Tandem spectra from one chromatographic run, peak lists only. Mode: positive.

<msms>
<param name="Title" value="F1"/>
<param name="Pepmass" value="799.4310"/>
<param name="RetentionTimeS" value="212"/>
<moz>201.1107 209.0524 625.3410 644.2101 664.8094 737.4240 753.4133 797.4347 797.4988 799.4313</moz>
<RelativeIntensity>2 2 3 2 2 3 2 4 3 100</RelativeIntensity>
</msms>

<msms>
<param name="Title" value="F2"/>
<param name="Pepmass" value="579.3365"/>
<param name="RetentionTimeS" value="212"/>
<moz>131.0686 177.1122 195.0962 351.2062 402.2166 576.2343 576.6381 577.2461 577.2952 579.3350</moz>
<RelativeIntensity>4 4 5 4 5 4 4 4 12 100</RelativeIntensity>
</msms>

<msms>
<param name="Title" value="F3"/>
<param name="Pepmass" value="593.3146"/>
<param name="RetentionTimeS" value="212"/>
<moz>131.0752 175.0778 209.0746 309.1063 359.1114 548.2869 590.3319 591.2262 591.3089 593.3135</moz>
<RelativeIntensity>2 2 2 2 2 2 3 2 8 100</RelativeIntensity>
</msms>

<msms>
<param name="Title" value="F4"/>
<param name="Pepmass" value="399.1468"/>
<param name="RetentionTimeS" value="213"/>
<moz>95.0833 155.1056 313.1917 341.1574 343.1576 367.0021 369.1299 397.1474 397.1834 399.1428</moz>
<RelativeIntensity>9 13 10 11 15 17 15 10 10 100</RelativeIntensity>
</msms>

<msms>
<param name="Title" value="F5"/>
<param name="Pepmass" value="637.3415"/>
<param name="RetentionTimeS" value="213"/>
<moz>89.0581 137.0609 173.0560 279.1324 290.0544 295.1227 515.1454 634.3871 635.3246 637.3405</moz>
<RelativeIntensity>3 3 5 3 3 3 3 3 3 100</RelativeIntensity>
</msms>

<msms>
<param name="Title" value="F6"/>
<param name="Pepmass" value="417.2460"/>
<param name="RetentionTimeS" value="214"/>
<moz>173.0574 189.0556 303.1385 316.1362 363.1458 383.1554 399.1964 415.1886 415.2322 417.2466</moz>
<RelativeIntensity>2 2 4 2 2 2 2 5 3 100</RelativeIntensity>
</msms>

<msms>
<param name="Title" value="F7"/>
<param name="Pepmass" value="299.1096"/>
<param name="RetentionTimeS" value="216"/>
<moz>109.1028 166.0978 211.0612 211.0916 257.0665 280.1946 289.1313 297.1461 297.1707 299.1115</moz>
<RelativeIntensity>4 4 4 4 4 4 3 9 6 100</RelativeIntensity>
</msms>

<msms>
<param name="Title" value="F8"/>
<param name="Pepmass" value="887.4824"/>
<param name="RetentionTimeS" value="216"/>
<moz>167.0662 449.6719 713.3901 825.5022 841.4359 841.4879 884.5307 885.4156 885.4818 887.4820</moz>
<RelativeIntensity>3 2 3 3 2 4 3 3 8 100</RelativeIntensity>
</msms>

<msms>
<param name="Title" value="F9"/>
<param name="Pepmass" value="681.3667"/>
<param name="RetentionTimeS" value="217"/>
<moz>209.0833 215.1297 351.2178 352.2208 401.1436 678.3174 678.3602 678.4151 679.3568 681.3659</moz>
<RelativeIntensity>1 1 2 1 1 1 2 1 2 100</RelativeIntensity>
</msms>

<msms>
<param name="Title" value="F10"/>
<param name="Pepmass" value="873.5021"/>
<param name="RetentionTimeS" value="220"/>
<moz>89.0600 167.0729 209.0797 257.1461 393.0947 855.4590 869.5364 871.4354 871.4905 873.5037</moz>
<RelativeIntensity>4 4 5 3 4 6 4 10 6 100</RelativeIntensity>
</msms>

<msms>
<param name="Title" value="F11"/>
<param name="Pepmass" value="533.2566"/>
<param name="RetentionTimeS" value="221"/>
<moz>89.0583 133.0871 165.0932 166.0870 175.1124 177.1118 245.1487 517.2552 531.2767 533.2560</moz>
<RelativeIntensity>8 5 4 11 5 6 4 4 42 100</RelativeIntensity>
</msms>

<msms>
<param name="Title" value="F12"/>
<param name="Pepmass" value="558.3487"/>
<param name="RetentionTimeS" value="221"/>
<moz>133.0851 215.1284 216.1334 259.1525 303.1872 523.3126 524.3147 541.3231 542.3183 558.3506</moz>
<RelativeIntensity>8 100 11 7 13 31 10 23 7 54</RelativeIntensity>
</msms>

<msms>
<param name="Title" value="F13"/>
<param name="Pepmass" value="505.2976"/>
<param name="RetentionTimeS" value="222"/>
<moz>89.0584 114.0698 133.0878 265.1760 283.1252 379.1445 409.2260 502.2639 503.2422 505.2976</moz>
<RelativeIntensity>17 5 11 4 4 4 4 6 22 100</RelativeIntensity>
</msms>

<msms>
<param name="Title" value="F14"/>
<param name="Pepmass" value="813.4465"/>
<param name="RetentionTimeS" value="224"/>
<moz>89.0610 215.1269 259.1527 303.1802 625.3417 809.5010 810.4962 811.2666 811.4324 813.4453</moz>
<RelativeIntensity>1 2 1 1 1 2 1 1 1 100</RelativeIntensity>
</msms>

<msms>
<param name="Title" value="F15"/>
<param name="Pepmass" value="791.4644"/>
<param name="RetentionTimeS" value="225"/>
<moz>89.0592 101.0585 133.0851 177.1125 215.1273 259.1516 303.1795 307.0946 773.4575 791.4680</moz>
<RelativeIntensity>9 19 19 9 100 13 21 9 17 63</RelativeIntensity>
</msms>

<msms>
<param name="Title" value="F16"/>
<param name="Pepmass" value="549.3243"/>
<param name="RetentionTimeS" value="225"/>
<moz>89.0568 177.1115 191.1094 193.1610 201.1138 249.0403 535.3101 546.3364 547.2776 549.3201</moz>
<RelativeIntensity>6 9 6 5 9 5 5 6 25 100</RelativeIntensity>
</msms>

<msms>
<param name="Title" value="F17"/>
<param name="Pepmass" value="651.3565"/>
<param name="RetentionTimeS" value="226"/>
<moz>184.0715 281.1193 303.0890 325.1482 463.2598 517.1973 647.3560 648.4002 649.3465 651.3552</moz>
<RelativeIntensity>1 1 1 1 1 1 1 2 2 100</RelativeIntensity>
</msms>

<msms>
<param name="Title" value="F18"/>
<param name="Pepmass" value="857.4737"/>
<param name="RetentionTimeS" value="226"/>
<moz>133.0857 215.1274 216.1341 836.4860 853.4302 853.5185 854.4662 854.5107 855.4595 857.4716</moz>
<RelativeIntensity>1 1 1 1 1 3 1 2 1 100</RelativeIntensity>
</msms>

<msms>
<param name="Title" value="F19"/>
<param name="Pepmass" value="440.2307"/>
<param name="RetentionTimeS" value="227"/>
<moz>89.0586 121.0744 133.0843 177.1116 215.1281 420.2343 437.2916 437.7195 438.2891 440.2310</moz>
<RelativeIntensity>20 12 19 9 39 14 9 16 15 100</RelativeIntensity>
</msms>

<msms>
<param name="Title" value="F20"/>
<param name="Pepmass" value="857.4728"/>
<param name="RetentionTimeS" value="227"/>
<moz>215.1261 216.1272 669.3719 836.4893 853.4331 853.5175 854.4838 855.4188 855.5055 857.4721</moz>
<RelativeIntensity>2 1 1 1 1 3 1 1 1 100</RelativeIntensity>
</msms>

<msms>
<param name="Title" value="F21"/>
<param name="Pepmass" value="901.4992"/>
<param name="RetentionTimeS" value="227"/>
<moz>177.1128 215.1267 216.1323 713.3861 897.4656 897.5417 898.5045 898.5541 899.4811 901.4978</moz>
<RelativeIntensity>1 2 1 2 1 2 1 1 1 100</RelativeIntensity>
</msms>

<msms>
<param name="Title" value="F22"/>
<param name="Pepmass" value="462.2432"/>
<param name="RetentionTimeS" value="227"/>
<moz>133.0852 215.1249 374.1862 376.2085 442.2457 442.7476 459.2585 459.7366 460.2573 462.2439</moz>
<RelativeIntensity>6 15 10 6 21 7 26 19 14 100</RelativeIntensity>
</msms>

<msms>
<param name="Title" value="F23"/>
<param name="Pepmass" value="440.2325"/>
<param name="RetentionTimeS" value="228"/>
<moz>89.0585 121.0744 125.0984 133.0851 189.1100 215.1271 229.1448 437.2839 437.7223 440.2283</moz>
<RelativeIntensity>30 21 14 17 15 54 20 20 28 100</RelativeIntensity>
</msms>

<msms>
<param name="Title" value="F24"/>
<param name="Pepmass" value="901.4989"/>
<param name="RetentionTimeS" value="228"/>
<moz>177.1099 215.1281 216.1250 713.3906 897.5515 898.4744 898.5514 899.4794 901.4988</moz>
<RelativeIntensity>1 1 1 2 4 1 2 1 100</RelativeIntensity>
</msms>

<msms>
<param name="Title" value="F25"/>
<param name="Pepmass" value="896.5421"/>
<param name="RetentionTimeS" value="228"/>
<moz>89.0572 133.0843 177.1136 215.1283 259.1591 303.1796 713.3918 893.4286 894.4339 896.5417</moz>
<RelativeIntensity>15 17 15 100 18 12 13 19 10 97</RelativeIntensity>
</msms>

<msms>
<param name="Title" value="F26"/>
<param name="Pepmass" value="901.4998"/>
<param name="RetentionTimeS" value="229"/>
<moz>89.0567 215.1273 216.1283 303.1776 713.3911 897.5370 898.5500 899.3279 899.5062 901.4993</moz>
<RelativeIntensity>1 3 1 1 1 4 2 1 1 100</RelativeIntensity>
</msms>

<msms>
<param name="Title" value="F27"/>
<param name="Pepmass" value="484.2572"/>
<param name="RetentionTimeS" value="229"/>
<moz>89.0571 125.0963 215.1280 403.1581 464.2595 464.7670 481.2463 481.7483 482.2466 484.2575</moz>
<RelativeIntensity>6 4 18 5 22 8 17 28 8 100</RelativeIntensity>
</msms>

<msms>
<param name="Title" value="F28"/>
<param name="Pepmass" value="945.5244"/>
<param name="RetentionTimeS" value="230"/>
<moz>215.1276 216.1364 757.4207 924.5119 941.5679 942.5889 943.5052 943.5485 943.6024 945.5251</moz>
<RelativeIntensity>2 1 1 1 5 1 1 1 1 100</RelativeIntensity>
</msms>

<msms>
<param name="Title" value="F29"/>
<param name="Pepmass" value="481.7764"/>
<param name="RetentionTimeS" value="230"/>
<moz>125.0946 177.1108 215.1273 229.1449 396.2069 396.7036 398.2115 464.2676 464.7633 479.2721</moz>
<RelativeIntensity>20 18 100 19 20 26 18 66 54 22</RelativeIntensity>
</msms>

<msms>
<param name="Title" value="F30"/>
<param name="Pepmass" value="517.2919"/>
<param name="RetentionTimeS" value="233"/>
<moz>89.0579 125.0971 133.0845 171.0982 215.1280 303.1784 508.2870 508.7872 509.2929 514.2582</moz>
<RelativeIntensity>17 11 26 12 100 14 61 38 14 12</RelativeIntensity>
</msms>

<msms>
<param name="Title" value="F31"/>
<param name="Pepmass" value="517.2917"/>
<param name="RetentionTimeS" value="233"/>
<moz>89.0583 125.0948 133.0837 171.1060 215.1278 216.1291 497.2963 508.2858 508.7982 514.2610</moz>
<RelativeIntensity>29 19 21 18 100 18 14 84 30 20</RelativeIntensity>
</msms>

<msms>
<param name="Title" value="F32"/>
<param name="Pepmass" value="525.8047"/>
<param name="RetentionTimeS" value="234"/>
<moz>89.0583 125.0938 133.0843 171.1026 189.1101 215.1274 229.1419 508.2861 508.7937 517.2917</moz>
<RelativeIntensity>37 18 33 15 15 100 15 67 26 15</RelativeIntensity>
</msms>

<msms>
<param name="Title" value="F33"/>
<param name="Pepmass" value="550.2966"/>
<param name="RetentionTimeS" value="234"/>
<moz>133.0851 189.1103 215.1254 530.2988 530.8046 539.8066 547.2896 547.7898 548.2933 550.2960</moz>
<RelativeIntensity>7 4 18 16 9 4 30 16 9 100</RelativeIntensity>
</msms>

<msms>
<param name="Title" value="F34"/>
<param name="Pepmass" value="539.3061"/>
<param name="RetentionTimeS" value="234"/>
<moz>89.0578 133.0834 199.1330 215.1283 216.1298 519.3080 530.2996 530.8043 536.7676 537.3420</moz>
<RelativeIntensity>30 16 14 100 17 15 59 51 16 32</RelativeIntensity>
</msms>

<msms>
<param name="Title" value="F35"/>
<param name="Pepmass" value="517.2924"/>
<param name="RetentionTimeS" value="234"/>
<moz>89.0589 121.0732 133.0862 189.1172 215.1259 464.7684 508.2907 508.7845 514.2608 515.2708</moz>
<RelativeIntensity>29 18 24 17 100 19 50 34 21 18</RelativeIntensity>
</msms>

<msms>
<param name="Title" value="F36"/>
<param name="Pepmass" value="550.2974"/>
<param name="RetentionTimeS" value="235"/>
<moz>133.0845 177.1117 215.1282 530.2976 530.8003 531.3059 547.2919 547.7874 548.3013 550.2966</moz>
<RelativeIntensity>8 5 23 12 11 3 23 15 8 100</RelativeIntensity>
</msms>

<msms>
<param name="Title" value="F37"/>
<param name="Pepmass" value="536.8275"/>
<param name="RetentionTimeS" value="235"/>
<moz>89.0582 133.0854 197.1126 215.1283 437.2346 442.2405 530.2952 534.2742 535.2780 535.3173</moz>
<RelativeIntensity>17 24 14 100 15 15 49 23 43 45</RelativeIntensity>
</msms>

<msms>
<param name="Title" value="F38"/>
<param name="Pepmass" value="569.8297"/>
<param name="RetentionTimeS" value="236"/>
<moz>89.0582 133.0850 177.1128 215.1277 229.1441 552.3179 552.8212 553.3112 561.3199 561.8158</moz>
<RelativeIntensity>20 20 12 100 14 36 30 11 14 11</RelativeIntensity>
</msms>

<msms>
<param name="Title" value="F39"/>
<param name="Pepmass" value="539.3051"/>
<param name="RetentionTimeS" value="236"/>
<moz>89.0586 133.0851 199.1351 215.1269 317.1776 486.2704 530.3064 530.8006 536.2629 537.3393</moz>
<RelativeIntensity>23 63 37 83 21 22 37 21 33 100</RelativeIntensity>
</msms>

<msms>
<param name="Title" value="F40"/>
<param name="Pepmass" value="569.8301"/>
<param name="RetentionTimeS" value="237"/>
<moz>89.0582 121.0740 133.0859 177.1129 197.1179 215.1269 259.1539 552.3124 552.8188 561.3189</moz>
<RelativeIntensity>24 17 27 19 9 100 10 20 19 16</RelativeIntensity>
</msms>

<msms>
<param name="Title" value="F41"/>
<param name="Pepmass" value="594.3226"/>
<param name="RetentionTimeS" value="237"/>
<moz>133.0856 215.1280 530.2943 574.3313 574.8307 583.8377 591.3134 591.8204 592.3307 594.3223</moz>
<RelativeIntensity>4 17 3 5 5 3 19 10 10 100</RelativeIntensity>
</msms>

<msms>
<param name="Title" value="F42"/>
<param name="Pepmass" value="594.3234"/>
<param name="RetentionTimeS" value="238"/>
<moz>133.0875 215.1284 574.3307 574.8292 575.3274 583.3278 591.3170 591.8218 592.3380 594.3226</moz>
<RelativeIntensity>4 20 11 5 5 4 28 11 10 100</RelativeIntensity>
</msms>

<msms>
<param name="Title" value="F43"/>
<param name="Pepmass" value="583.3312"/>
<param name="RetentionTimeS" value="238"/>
<moz>89.0594 133.0864 215.1279 216.1313 347.2122 574.3240 574.8259 580.2941 581.2918 581.3687</moz>
<RelativeIntensity>23 15 100 15 15 38 46 21 11 21</RelativeIntensity>
</msms>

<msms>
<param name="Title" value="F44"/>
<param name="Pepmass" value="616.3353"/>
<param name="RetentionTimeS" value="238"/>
<moz>215.1272 331.9521 540.0033 596.3414 596.8445 605.3434 613.3255 613.8348 614.3467 616.3354</moz>
<RelativeIntensity>17 4 6 8 7 5 21 12 8 100</RelativeIntensity>
</msms>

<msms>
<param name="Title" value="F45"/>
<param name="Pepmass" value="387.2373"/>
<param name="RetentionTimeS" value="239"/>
<moz>97.1000 125.0954 143.1062 171.0997 173.1371 189.1084 249.0653 263.0847 353.2678 387.2389</moz>
<RelativeIntensity>17 42 18 21 17 15 12 11 12 100</RelativeIntensity>
</msms>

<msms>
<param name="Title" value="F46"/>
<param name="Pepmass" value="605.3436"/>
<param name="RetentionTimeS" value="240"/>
<moz>89.0565 125.0931 133.0836 177.1135 215.1259 596.3407 596.8499 597.3315 602.3199 603.3461</moz>
<RelativeIntensity>14 15 11 14 100 33 17 17 13 14</RelativeIntensity>
</msms>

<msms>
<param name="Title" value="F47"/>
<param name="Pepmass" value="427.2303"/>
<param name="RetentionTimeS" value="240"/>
<moz>133.0873 143.1040 182.0186 202.0850 257.0802 267.0709 285.0803 385.1706 425.2423 427.2316</moz>
<RelativeIntensity>6 5 5 5 5 11 9 11 8 100</RelativeIntensity>
</msms>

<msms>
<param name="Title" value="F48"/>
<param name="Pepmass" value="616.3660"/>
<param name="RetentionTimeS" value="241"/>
<moz>133.0844 177.1118 215.1279 247.9299 269.9358 303.1796 475.9944 540.0084 613.3263 613.8289</moz>
<RelativeIntensity>42 29 100 23 23 21 24 38 38 37</RelativeIntensity>
</msms>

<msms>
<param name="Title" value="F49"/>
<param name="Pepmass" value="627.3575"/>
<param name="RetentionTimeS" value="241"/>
<moz>133.0851 177.1063 215.1285 259.1521 464.2747 618.3518 618.8502 623.8329 624.0339 624.3366</moz>
<RelativeIntensity>17 13 100 16 18 26 25 12 83 23</RelativeIntensity>
</msms>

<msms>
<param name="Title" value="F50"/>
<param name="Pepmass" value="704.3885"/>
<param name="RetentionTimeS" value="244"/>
<moz>133.0828 184.0697 215.1263 369.1967 700.8499 701.3846 701.8883 702.3958 702.8864 704.3911</moz>
<RelativeIntensity>12 8 20 6 6 16 20 14 8 100</RelativeIntensity>
</msms>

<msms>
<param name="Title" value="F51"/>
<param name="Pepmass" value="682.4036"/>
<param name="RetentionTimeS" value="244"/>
<moz>89.0574 199.1345 215.1251 353.2246 475.2953 673.4017 679.3098 679.3856 680.3840 680.8949</moz>
<RelativeIntensity>38 31 80 49 27 42 26 100 100 43</RelativeIntensity>
</msms>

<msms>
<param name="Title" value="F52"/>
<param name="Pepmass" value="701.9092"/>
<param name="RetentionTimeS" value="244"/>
<moz>89.0598 145.0869 173.0959 189.0425 215.1264 251.0787 619.3315 693.3970 699.3447 701.9077</moz>
<RelativeIntensity>36 34 42 36 100 31 31 65 41 59</RelativeIntensity>
</msms>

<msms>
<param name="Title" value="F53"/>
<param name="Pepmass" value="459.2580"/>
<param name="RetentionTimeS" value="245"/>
<moz>189.1330 199.1322 201.1176 333.1785 343.1735 442.2028 442.2451 457.1458 457.2483 459.2595</moz>
<RelativeIntensity>4 3 3 4 3 4 4 4 8 100</RelativeIntensity>
</msms>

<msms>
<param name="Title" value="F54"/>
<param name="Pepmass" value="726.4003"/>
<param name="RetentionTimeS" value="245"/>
<moz>215.1320 418.1513 569.3130 707.3694 715.4000 715.9229 723.4015 723.9191 724.4157 726.4015</moz>
<RelativeIntensity>20 9 11 12 14 10 55 38 36 100</RelativeIntensity>
</msms>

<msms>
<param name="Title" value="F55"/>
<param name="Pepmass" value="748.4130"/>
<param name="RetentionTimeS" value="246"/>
<moz>89.0601 215.1241 351.2198 605.6441 717.3553 745.4124 745.9453 746.4212 746.7325 748.4120</moz>
<RelativeIntensity>13 12 12 10 12 19 16 22 13 100</RelativeIntensity>
</msms>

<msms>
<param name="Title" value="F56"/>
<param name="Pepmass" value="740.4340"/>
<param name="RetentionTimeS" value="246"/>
<moz>184.0751 215.1273 229.0694 245.1312 421.1709 443.1456 706.2747 737.3847 738.3791 740.4335</moz>
<RelativeIntensity>100 11 9 11 12 9 11 24 18 33</RelativeIntensity>
</msms>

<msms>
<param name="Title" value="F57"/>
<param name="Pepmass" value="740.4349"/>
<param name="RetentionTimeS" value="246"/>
<moz>181.0440 184.0732 728.9120 736.4240 737.3943 737.4392 738.3666 738.4196 738.8815 740.4342</moz>
<RelativeIntensity>9 100 10 10 19 21 11 28 14 82</RelativeIntensity>
</msms>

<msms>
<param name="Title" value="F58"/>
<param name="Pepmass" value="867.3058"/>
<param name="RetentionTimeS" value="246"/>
<moz>165.0503 181.0509 191.0689 225.0765 417.1553 641.2233 642.2139 863.4737 865.4781 867.3123</moz>
<RelativeIntensity>19 49 33 25 27 100 23 15 87 18</RelativeIntensity>
</msms>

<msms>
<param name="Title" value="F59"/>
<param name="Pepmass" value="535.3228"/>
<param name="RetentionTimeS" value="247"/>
<moz>89.0567 133.0846 177.1119 199.1332 229.1398 431.2552 475.2623 532.2994 533.3115 535.3193</moz>
<RelativeIntensity>15 12 18 21 12 11 11 20 74 100</RelativeIntensity>
</msms>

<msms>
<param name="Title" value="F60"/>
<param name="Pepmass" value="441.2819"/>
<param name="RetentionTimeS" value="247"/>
<moz>119.0783 133.0849 191.0417 249.1452 285.0255 309.1985 383.6630 390.2417 439.2285 441.2817</moz>
<RelativeIntensity>6 10 6 6 6 6 6 5 21 100</RelativeIntensity>
</msms>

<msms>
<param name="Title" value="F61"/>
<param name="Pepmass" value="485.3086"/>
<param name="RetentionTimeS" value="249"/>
<moz>85.0625 89.0603 147.1173 243.0349 261.0407 335.1473 467.2576 469.1587 483.2583 485.3099</moz>
<RelativeIntensity>4 3 3 4 11 4 3 6 13 100</RelativeIntensity>
</msms>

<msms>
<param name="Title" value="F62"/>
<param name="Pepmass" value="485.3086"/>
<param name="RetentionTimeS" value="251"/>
<moz>225.0204 227.1269 243.0305 245.1374 261.0419 299.0607 469.1505 470.1554 483.2794 485.3085</moz>
<RelativeIntensity>5 10 13 3 24 5 15 5 5 100</RelativeIntensity>
</msms>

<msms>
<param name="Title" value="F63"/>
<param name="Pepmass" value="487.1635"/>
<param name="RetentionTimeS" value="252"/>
<moz>225.0236 227.1276 243.0298 245.1391 261.0412 469.1538 471.2623 484.2675 485.3086 487.1632</moz>
<RelativeIntensity>9 24 7 12 23 18 12 7 100 20</RelativeIntensity>
</msms>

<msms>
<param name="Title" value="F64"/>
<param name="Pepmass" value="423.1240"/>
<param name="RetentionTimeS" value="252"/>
<moz>93.0682 130.0166 139.1087 156.0107 213.1141 268.1180 285.0216 287.0155 421.2508 423.1295</moz>
<RelativeIntensity>36 45 52 39 44 34 100 81 53 52</RelativeIntensity>
</msms>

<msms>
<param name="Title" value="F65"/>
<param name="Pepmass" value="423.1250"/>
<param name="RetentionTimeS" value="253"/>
<moz>107.0875 156.0057 167.0369 258.1340 265.0576 283.0691 285.0201 421.2218 421.2545 423.1284</moz>
<RelativeIntensity>36 31 22 22 23 50 100 25 66 24</RelativeIntensity>
</msms>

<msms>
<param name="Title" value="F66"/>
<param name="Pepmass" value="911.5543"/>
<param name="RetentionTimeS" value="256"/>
<moz>161.0589 292.1348 907.4299 907.5349 907.6072 908.5162 908.6163 909.4998 909.5460 911.5570</moz>
<RelativeIntensity>3 3 3 3 3 3 3 5 5 100</RelativeIntensity>
</msms>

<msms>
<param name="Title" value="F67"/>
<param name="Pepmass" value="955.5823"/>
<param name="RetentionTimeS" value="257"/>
<moz>327.1108 533.3193 535.2587 797.4391 855.5007 951.4729 951.5462 952.6329 953.5569 955.5829</moz>
<RelativeIntensity>2 3 2 5 3 3 6 4 7 100</RelativeIntensity>
</msms>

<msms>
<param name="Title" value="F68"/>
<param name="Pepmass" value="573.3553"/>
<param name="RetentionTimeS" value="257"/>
<moz>89.0589 133.0872 199.1335 215.1263 339.2479 570.3429 571.2700 571.3144 571.3444 573.3602</moz>
<RelativeIntensity>5 6 3 4 3 4 5 8 11 100</RelativeIntensity>
</msms>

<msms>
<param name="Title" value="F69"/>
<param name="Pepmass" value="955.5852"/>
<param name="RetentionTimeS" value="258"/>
<moz>177.1101 249.1343 321.2395 707.2720 860.4133 951.5497 951.6273 952.5401 953.5286 955.5820</moz>
<RelativeIntensity>2 2 2 2 2 4 6 2 5 100</RelativeIntensity>
</msms>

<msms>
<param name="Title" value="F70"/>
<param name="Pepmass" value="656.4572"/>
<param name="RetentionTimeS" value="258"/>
<moz>123.0414 199.1320 239.1665 277.2133 321.2414 503.3218 603.3965 653.3763 654.4028 656.4643</moz>
<RelativeIntensity>36 91 84 40 100 70 90 60 60 67</RelativeIntensity>
</msms>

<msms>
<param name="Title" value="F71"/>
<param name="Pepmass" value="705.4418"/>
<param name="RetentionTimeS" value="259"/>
<moz>87.0420 184.0641 230.0865 240.1682 267.1390 375.2066 702.8906 703.3959 703.8970 705.4390</moz>
<RelativeIntensity>4 4 4 3 3 3 3 6 5 100</RelativeIntensity>
</msms>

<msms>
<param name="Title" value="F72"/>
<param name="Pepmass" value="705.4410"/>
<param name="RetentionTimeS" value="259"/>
<moz>89.0576 199.1327 215.1269 239.1665 360.1292 702.3952 703.3884 703.8934 703.9250 705.4368</moz>
<RelativeIntensity>2 2 3 2 2 2 6 3 2 100</RelativeIntensity>
</msms>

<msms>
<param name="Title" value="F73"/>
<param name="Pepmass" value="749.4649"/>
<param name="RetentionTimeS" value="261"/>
<moz>251.0695 322.2453 405.2575 423.2344 746.4280 747.3187 747.3723 747.4136 747.4544 749.4664</moz>
<RelativeIntensity>3 4 3 5 4 3 3 4 7 100</RelativeIntensity>
</msms>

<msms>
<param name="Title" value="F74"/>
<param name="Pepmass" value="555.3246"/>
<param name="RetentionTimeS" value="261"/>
<moz>177.1113 184.0733 199.1314 215.1300 464.2643 552.3188 552.8156 553.3242 553.8109 555.3256</moz>
<RelativeIntensity>10 14 10 16 15 41 28 23 12 100</RelativeIntensity>
</msms>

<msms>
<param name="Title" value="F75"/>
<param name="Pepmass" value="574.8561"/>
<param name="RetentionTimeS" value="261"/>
<moz>89.0617 133.0862 199.1325 239.1665 277.2182 339.2550 478.2796 571.3249 573.3069 573.3560</moz>
<RelativeIntensity>41 68 88 41 31 55 29 33 100 71</RelativeIntensity>
</msms>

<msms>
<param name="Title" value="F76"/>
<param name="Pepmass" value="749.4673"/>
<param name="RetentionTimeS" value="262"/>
<moz>199.1350 221.0806 565.2252 746.4086 747.3325 747.3767 747.4219 747.4745 747.9020 749.4652</moz>
<RelativeIntensity>6 5 4 7 4 5 5 7 5 100</RelativeIntensity>
</msms>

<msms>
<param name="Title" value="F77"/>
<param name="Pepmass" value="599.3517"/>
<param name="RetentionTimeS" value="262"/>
<moz>133.0852 199.1329 233.0677 239.1694 520.2953 570.3405 596.3425 596.8521 597.3168 599.3499</moz>
<RelativeIntensity>4 5 4 8 5 5 43 20 13 100</RelativeIntensity>
</msms>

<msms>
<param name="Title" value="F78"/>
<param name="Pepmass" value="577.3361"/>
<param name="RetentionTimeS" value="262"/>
<moz>133.0877 155.1072 189.0464 189.1137 199.1332 239.1604 574.3275 574.8322 575.3235 577.3388</moz>
<RelativeIntensity>7 7 5 7 11 6 35 24 31 100</RelativeIntensity>
</msms>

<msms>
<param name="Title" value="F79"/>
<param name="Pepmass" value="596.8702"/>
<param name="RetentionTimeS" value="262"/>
<moz>133.0854 177.1129 195.1381 199.1387 215.1278 239.1699 321.2448 509.2852 594.2733 595.3325</moz>
<RelativeIntensity>85 63 68 82 59 73 63 66 67 100</RelativeIntensity>
</msms>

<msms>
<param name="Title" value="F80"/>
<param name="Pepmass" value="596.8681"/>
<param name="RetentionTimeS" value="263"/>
<moz>89.0578 177.1138 199.1321 239.1627 277.2153 321.2421 379.2037 570.3508 594.3243 595.3415</moz>
<RelativeIntensity>79 56 66 63 45 66 42 41 36 100</RelativeIntensity>
</msms>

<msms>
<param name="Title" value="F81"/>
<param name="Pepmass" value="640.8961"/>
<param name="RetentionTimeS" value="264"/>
<moz>101.0592 133.0863 199.1317 339.2579 544.3074 575.3461 614.8768 639.2917 639.3301 639.3832</moz>
<RelativeIntensity>34 100 100 35 45 38 37 39 39 32</RelativeIntensity>
</msms>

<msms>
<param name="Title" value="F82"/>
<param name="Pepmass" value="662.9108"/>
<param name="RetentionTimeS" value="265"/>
<moz>99.0805 199.1323 239.1671 277.0982 321.2395 636.8787 659.3866 659.8493 660.4081 661.4099</moz>
<RelativeIntensity>56 82 95 59 59 62 69 83 82 100</RelativeIntensity>
</msms>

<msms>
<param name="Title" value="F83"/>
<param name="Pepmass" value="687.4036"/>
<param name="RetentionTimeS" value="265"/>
<moz>215.1273 233.0653 322.2435 393.2136 684.3959 684.8912 684.9174 685.3916 685.8857 687.4013</moz>
<RelativeIntensity>5 6 5 5 24 14 12 20 5 100</RelativeIntensity>
</msms>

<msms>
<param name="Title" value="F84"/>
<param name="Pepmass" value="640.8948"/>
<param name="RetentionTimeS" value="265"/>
<moz>89.0602 133.0842 152.1170 213.1499 215.1296 227.1244 233.0678 239.1623 638.3178 639.3626</moz>
<RelativeIntensity>52 60 52 53 67 56 59 52 100 97</RelativeIntensity>
</msms>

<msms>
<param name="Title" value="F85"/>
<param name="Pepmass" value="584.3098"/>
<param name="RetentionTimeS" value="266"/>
<moz>89.0633 101.0586 123.1152 201.1121 215.1275 581.2982 581.3214 581.8018 582.3028 584.3102</moz>
<RelativeIntensity>30 13 13 52 55 30 29 17 33 100</RelativeIntensity>
</msms>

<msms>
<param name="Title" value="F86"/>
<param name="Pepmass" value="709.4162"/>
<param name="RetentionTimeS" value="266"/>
<moz>89.0573 184.0767 189.1149 199.1304 215.1258 251.0702 706.4124 706.9017 707.4084 709.4122</moz>
<RelativeIntensity>8 9 11 8 10 8 17 20 23 100</RelativeIntensity>
</msms>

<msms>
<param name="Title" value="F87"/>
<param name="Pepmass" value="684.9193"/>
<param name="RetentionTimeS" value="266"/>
<moz>133.0854 199.1326 215.1259 239.1585 277.2068 321.2408 597.3388 681.4181 683.3857 684.9160</moz>
<RelativeIntensity>74 80 51 67 48 63 45 45 66 100</RelativeIntensity>
</msms>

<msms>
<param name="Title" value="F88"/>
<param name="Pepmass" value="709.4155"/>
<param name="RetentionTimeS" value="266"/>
<moz>199.1331 610.3498 610.8482 680.4050 680.9171 706.4078 706.9151 707.4006 707.9142 709.4181</moz>
<RelativeIntensity>7 8 6 6 7 24 31 22 7 100</RelativeIntensity>
</msms>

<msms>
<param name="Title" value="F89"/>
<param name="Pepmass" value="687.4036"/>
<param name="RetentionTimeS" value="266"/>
<moz>133.0851 199.1344 239.1626 321.2422 667.4081 683.8720 684.3966 684.8992 685.3955 687.4043</moz>
<RelativeIntensity>10 8 14 17 9 7 38 20 26 100</RelativeIntensity>
</msms>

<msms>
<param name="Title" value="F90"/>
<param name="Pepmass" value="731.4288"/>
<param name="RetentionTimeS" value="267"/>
<moz>133.0868 177.0566 215.1293 652.3773 703.4453 728.4154 728.9498 729.3679 729.4481 731.4291</moz>
<RelativeIntensity>9 14 8 10 9 20 18 12 28 100</RelativeIntensity>
</msms>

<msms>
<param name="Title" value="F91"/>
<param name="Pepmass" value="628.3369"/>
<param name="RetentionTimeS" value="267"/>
<moz>89.0593 125.0979 177.1122 201.1095 215.1274 216.1290 625.3130 625.8367 626.3282 628.3356</moz>
<RelativeIntensity>14 8 8 10 29 8 25 15 21 100</RelativeIntensity>
</msms>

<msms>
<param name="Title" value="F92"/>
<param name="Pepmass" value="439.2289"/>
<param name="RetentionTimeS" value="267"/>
<moz>123.0843 139.1123 165.0932 186.1269 246.1473 264.1559 285.0291 436.2775 437.2650 439.2302</moz>
<RelativeIntensity>11 14 8 9 17 13 10 20 26 100</RelativeIntensity>
</msms>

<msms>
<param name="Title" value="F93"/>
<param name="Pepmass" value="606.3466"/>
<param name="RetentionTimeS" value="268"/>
<moz>89.0574 197.1229 201.1137 215.1301 245.1399 265.1786 287.1776 321.2421 603.3359 604.3173</moz>
<RelativeIntensity>26 26 47 100 28 26 24 24 53 50</RelativeIntensity>
</msms>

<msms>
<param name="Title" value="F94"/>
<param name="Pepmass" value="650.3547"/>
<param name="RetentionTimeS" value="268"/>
<moz>89.0602 133.0871 201.1131 215.1276 261.0621 647.3528 647.8488 648.3588 648.8508 650.3498</moz>
<RelativeIntensity>8 15 20 28 8 24 24 25 18 100</RelativeIntensity>
</msms>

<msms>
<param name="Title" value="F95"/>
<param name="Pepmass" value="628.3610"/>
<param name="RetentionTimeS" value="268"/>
<moz>199.1344 201.1128 215.1254 227.1279 275.2005 504.7838 608.8457 625.3206 626.3330 626.8177</moz>
<RelativeIntensity>26 31 100 27 38 24 26 41 38 24</RelativeIntensity>
</msms>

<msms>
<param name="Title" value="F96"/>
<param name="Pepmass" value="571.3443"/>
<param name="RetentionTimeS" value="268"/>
<moz>89.0577 125.0969 213.1171 215.1236 403.2196 550.2830 568.7811 569.2833 569.3257 571.3472</moz>
<RelativeIntensity>5 6 5 7 5 5 5 11 12 100</RelativeIntensity>
</msms>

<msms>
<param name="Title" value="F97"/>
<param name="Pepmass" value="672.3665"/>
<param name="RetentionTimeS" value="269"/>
<moz>89.0590 201.1099 215.1256 555.2399 669.2614 669.3348 669.8395 669.8751 670.3573 672.3641</moz>
<RelativeIntensity>16 33 41 11 10 21 14 24 36 100</RelativeIntensity>
</msms>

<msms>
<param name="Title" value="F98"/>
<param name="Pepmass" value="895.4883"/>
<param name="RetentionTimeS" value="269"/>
<moz>91.0659 177.0545 259.1555 290.0435 408.6669 655.6265 891.5285 892.4476 892.4952 895.4901</moz>
<RelativeIntensity>2 4 3 3 3 3 4 3 3 100</RelativeIntensity>
</msms>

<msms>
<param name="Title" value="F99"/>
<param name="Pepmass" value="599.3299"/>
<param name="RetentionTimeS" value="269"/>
<moz>151.1109 169.1244 187.1352 215.1290 380.2123 580.3526 596.3209 596.8316 597.3243 599.3290</moz>
<RelativeIntensity>14 23 54 44 15 17 29 34 39 100</RelativeIntensity>
</msms>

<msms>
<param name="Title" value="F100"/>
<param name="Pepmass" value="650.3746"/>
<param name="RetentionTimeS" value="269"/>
<moz>89.0601 199.1358 201.1150 215.1252 245.1350 335.2198 336.2236 647.3522 647.8491 648.3473</moz>
<RelativeIntensity>46 48 77 66 42 39 34 42 69 100</RelativeIntensity>
</msms>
